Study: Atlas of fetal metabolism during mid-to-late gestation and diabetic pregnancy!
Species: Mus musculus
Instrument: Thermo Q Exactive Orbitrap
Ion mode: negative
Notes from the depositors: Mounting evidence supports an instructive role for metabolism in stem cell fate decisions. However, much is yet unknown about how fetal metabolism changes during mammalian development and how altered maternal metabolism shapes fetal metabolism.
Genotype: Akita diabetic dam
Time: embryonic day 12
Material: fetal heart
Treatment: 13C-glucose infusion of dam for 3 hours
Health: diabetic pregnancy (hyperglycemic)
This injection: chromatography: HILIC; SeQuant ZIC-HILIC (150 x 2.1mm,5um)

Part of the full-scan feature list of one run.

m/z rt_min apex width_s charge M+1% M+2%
272.838 17.07 1.5e4 14 - - -
365.966 17.07 1.5e4 14 - - -
270.848 17.07 1.3e4 14 - - -
476.769 17.07 1.2e4 18 - - -
254.862 17.13 7.2e4 28 - - -
156.938 17.13 5.1e4 77 - - -
320.834 17.13 4.0e4 25 - - -
278.877 17.13 3.7e4 28 - - -
442.769 17.13 3.1e4 22 - - -
338.844 17.13 2.6e4 25 - - -
324.856 17.13 2.3e4 32 - - -
103.998 17.13 2.1e4 199 - - -
192.915 17.13 1.7e4 25 - - -
296.856 17.13 1.4e4 25 - - -
409.930 17.13 1.4e4 18 - - -
343.959 17.13 1.2e4 22 - - -
404.840 17.13 1.2e4 22 - - -
398.836 17.13 1.1e4 25 - - -
172.916 17.19 1.2e5 53 - - -
210.925 17.19 5.8e4 29 - - -
156.907 17.19 5.0e4 57 - - -
360.826 17.19 4.8e4 28 - - -
266.010 17.19 4.2e4 43 - - -
426.795 17.19 3.4e4 25 - - -
256.863 17.19 2.6e4 28 - - -
222.910 17.19 2.3e4 25 - - -
146.985 17.19 2.1e4 32 - - -
466.788 17.19 1.9e4 32 - - -
348.874 17.19 1.4e4 54 - - -
458.803 17.19 1.3e4 43 - - -
238.888 17.25 1.2e5 51 - - -
270.893 17.25 5.1e4 65 - - -
282.903 17.25 3.3e4 36 - - -
322.871 17.25 3.2e4 54 - - -
410.822 17.25 2.9e4 47 - - -
250.918 17.25 2.4e4 51 - - -
174.917 17.25 2.2e4 68 - - -
308.882 17.25 1.9e4 47 - - -
240.921 17.25 1.6e4 47 - - -
306.003 17.25 1.6e4 36 - - -
393.956 17.25 1.4e4 51 - - -
212.957 17.25 1.3e4 25 - - -
287.992 17.25 1.3e4 54 - - -
464.809 17.25 1.1e4 43 - - -
196.931 17.25 1.1e4 15 - - -
344.852 17.31 4.8e4 65 - - -
304.860 17.31 3.6e4 47 - - -
327.985 17.31 2.6e4 40 - - -
370.852 17.31 2.1e4 72 - - -
392.834 17.31 2.0e4 68 - - -
280.882 17.31 1.8e4 47 - - -
442.830 17.31 1.7e4 93 - - -
358.847 17.31 1.6e4 47 - - -
205.916 17.31 1.4e4 33 - - -
450.816 17.31 1.4e4 36 - - -
292.874 17.31 1.4e4 40 - - -
310.886 17.31 1.2e4 97 - - -
264.901 17.31 1.1e4 36 - - -
240.890 17.37 2.9e4 40 - - -
330.859 17.37 1.8e4 111 - - -
101.980 17.37 1.8e4 100 - - -
146.965 17.37 1.5e4 76 - - -
94.982 17.37 1.4e4 43 - - -
368.868 17.37 1.1e4 40 - - -
416.842 17.43 2.6e4 51 - - -
184.985 17.43 2.4e4 22 - - -
352.841 17.43 1.3e4 65 - - -
228.932 17.49 1.8e5 164 - - -
182.956 17.49 8.8e4 65 - - -
328.878 17.49 4.8e4 217 - - -
182.980 17.49 3.2e4 40 - - -
334.896 17.49 3.0e4 119 - - -
394.848 17.49 1.8e4 79 - - -
272.922 17.49 1.6e4 86 - - -
312.875 17.49 1.1e4 54 - - -
182.938 17.55 7.4e4 25 - - -
294.903 17.55 5.8e4 118 - - -
162.959 17.55 5.8e4 171 - - -
312.914 17.55 2.2e4 79 - - -
184.935 17.55 2.2e4 58 - - -
189.958 17.55 1.6e4 324 - - -
434.841 17.55 1.1e4 51 - - -
266.929 17.61 4.0e4 283 - - -
377.982 17.61 1.8e4 157 - - -
362.852 17.61 1.3e4 75 - - -
194.905 17.67 3.5e4 122 - - -
400.866 17.67 1.3e4 126 - - -
292.908 17.67 1.1e4 213 - - -
206.949 17.73 1.3e5 220 - - -
182.955 17.73 8.1e4 227 - - -
246.930 17.73 7.4e4 334 - - -
234.944 17.73 4.5e4 331 - - -
288.886 17.73 2.7e4 244 - - -
342.872 17.73 2.0e4 196 - - -
178.902 17.73 1.7e4 133 - - -
184.893 17.73 1.7e4 47 - - -
231.915 17.73 1.5e4 321 - - -
247.911 17.73 1.4e4 115 - - -
96.987 17.73 1.2e4 104 - - -
255.900 17.73 1.1e4 29 - - -
320.865 17.73 1.1e4 68 - - -
166.956 17.79 9.7e4 351 - - -
118.950 17.79 2.8e4 321 - - -
184.952 17.79 2.6e4 192 - - -
258.891 17.79 1.7e4 220 - - -
226.953 17.79 1.1e4 125 - - -
224.915 17.85 3.2e4 139 - - -
248.927 17.85 1.3e4 248 - - -
264.160 17.85 1.1e4 86 - - -
182.991 17.97 8.5e4 43 - - -
171.959 17.97 2.2e4 203 - - -
300.916 17.97 2.0e4 293 - - -
158.943 18.03 4.1e4 251 - - -
320.890 18.03 2.3e4 262 - - -
182.898 18.09 5.0e4 18 - - -
260.923 18.09 2.5e4 304 - - -
271.908 18.09 1.2e4 199 - - -
426.854 18.09 1.1e4 150 - - -
136.961 18.15 1.7e4 314 - - -
264.908 18.15 1.5e4 122 - - -
94.969 18.15 1.4e4 46 - - -
312.902 18.21 2.6e4 213 - - -
460.842 18.21 1.2e4 234 - - -
318.857 18.21 1.1e4 252 - - -
200.957 18.27 9.8e4 331 - - -
352.894 18.27 2.0e4 227 - - -
258.948 18.27 1.6e4 321 - - -
299.887 18.27 1.2e4 143 - - -
306.897 18.33 3.8e4 338 - - -
94.982 18.39 1.4e4 86 - - -
191.019 18.45 1.9e4 360 - - -
376.860 18.51 3.9e4 344 - - -
169.086 18.51 1.2e4 28 - - -
183.030 18.56 5.6e4 75 - - -
294.924 18.56 1.3e4 310 - - -
520.808 18.56 1.1e4 213 - - -
206.937 18.62 2.0e4 331 - - -
154.946 18.68 2.3e4 115 - - -
316.892 18.68 1.7e4 276 - - -
354.878 18.74 7.2e4 341 - - -
411.958 18.74 1.2e4 275 - - -
182.988 18.81 8.2e4 29 - - -
255.918 18.81 2.6e4 341 - - -
235.904 18.81 1.3e4 310 - - -
192.919 18.87 2.4e4 324 - - -
182.999 18.87 2.2e4 29 - - -
235.953 18.87 1.4e4 300 - - -
184.937 18.92 1.3e4 46 - - -
287.880 18.98 1.3e4 231 - - -
227.915 18.98 1.2e4 313 - - -
182.897 19.04 5.8e4 21 - - -
183.031 19.04 3.2e4 21 - - -
184.990 19.16 2.3e4 18 - - -
94.982 19.16 1.6e4 36 - - -
118.008 19.16 1.5e4 339 - - -
182.936 19.22 9.0e4 61 - - -
160.964 19.22 3.4e4 335 - - -
184.932 19.22 2.9e4 57 - - -
78.958 19.22 2.0e4 359 - - -
94.969 19.22 1.4e4 78 - - -
182.988 19.28 7.1e4 36 - - -
256.916 19.28 1.7e4 300 - - -
436.825 19.28 1.4e4 227 - - -
136.948 19.34 2.1e4 274 - - -
115.050 19.34 1.1e4 270 - - -
183.028 19.40 6.4e4 46 - - -
185.027 19.40 2.0e4 77 - - -
176.941 19.46 3.7e4 328 - - -
195.951 19.52 1.3e4 321 - - -
276.901 19.58 2.6e4 325 - - -
355.878 19.58 1.3e4 300 - - -
182.991 19.75 7.8e4 31 - - -
336.868 19.75 3.9e4 354 - - -
184.987 19.75 3.0e4 108 - - -
315.885 19.81 2.0e4 333 - - -
182.941 19.81 1.9e4 24 - - -
184.937 19.81 1.3e4 21 - - -
234.957 19.81 1.2e4 303 - - -
133.017 19.92 4.9e4 342 - - -
370.842 19.92 1.4e4 280 - - -
294.911 19.98 5.1e4 334 - - -
183.031 19.98 4.0e4 24 - - -
184.895 19.98 1.3e4 18 - - -
171.121 19.98 1.3e4 422 - - -
198.989 19.98 1.3e4 317 - - -
184.953 20.04 2.5e4 174 - - -
182.982 20.04 1.5e4 24 - - -
316.881 20.04 1.4e4 352 - - -
156.948 20.04 1.4e4 278 - - -
169.086 20.04 1.1e4 134 - - -
94.969 20.09 1.3e4 32 - - -
182.988 20.16 8.2e4 32 - - -
272.929 20.16 1.7e4 319 - - -
94.982 20.16 1.2e4 81 - - -
332.896 20.22 4.8e4 337 - - -
252.944 20.22 3.8e4 320 - - -
173.969 20.22 1.9e4 317 - - -
194.952 20.28 1.8e5 328 - - -
372.876 20.28 2.2e4 323 - - -
394.859 20.28 1.8e4 296 - - -
